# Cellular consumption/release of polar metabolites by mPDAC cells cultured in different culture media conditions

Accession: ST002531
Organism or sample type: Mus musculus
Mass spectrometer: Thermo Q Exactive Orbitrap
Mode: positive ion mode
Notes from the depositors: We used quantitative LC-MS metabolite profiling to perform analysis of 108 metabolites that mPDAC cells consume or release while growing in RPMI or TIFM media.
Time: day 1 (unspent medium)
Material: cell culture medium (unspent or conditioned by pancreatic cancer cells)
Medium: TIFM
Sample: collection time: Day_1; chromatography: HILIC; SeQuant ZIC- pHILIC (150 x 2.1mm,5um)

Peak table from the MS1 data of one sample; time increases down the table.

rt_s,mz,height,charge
521,199.181,1.4e5,-
521,142.134,1.4e5,-
521,104.067,1.4e5,-
521,322.911,1.3e5,-
521,180.045,6.8e4,-
521,189.149,6.4e4,-
522,254.163,7.1e5,-
522,170.067,6.1e5,-
522,149.027,4.4e5,-
522,188.036,4.1e5,-
522,448.195,3.5e5,-
522,230.140,1.3e5,-
522,255.147,9.9e4,-
522,384.323,9.5e4,-
522,243.109,9.2e4,-
522,187.108,8.6e4,-
522,203.053,8.3e4,-
522,231.134,5.0e4,-
523,342.203,1.8e5,-
523,139.018,1.2e5,-
523,600.852,5.4e4,-
523,176.483,3.9e4,-
524,143.082,4.4e5,-
524,252.140,2.1e5,-
524,400.888,1.9e5,-
524,259.191,8.5e4,-
524,213.124,7.6e4,-
524,234.918,7.2e4,-
524,193.095,6.1e4,-
524,175.120,5.2e4,-
524,244.093,5.0e4,-
524,237.124,4.8e4,-
524,181.140,4.8e4,-
524,512.417,3.8e4,-
524,164.137,3.8e4,-
525,274.275,1.6e5,-
525,319.173,7.2e4,-
525,262.125,6.8e4,-
525,170.118,6.4e4,-
525,297.218,4.5e4,-
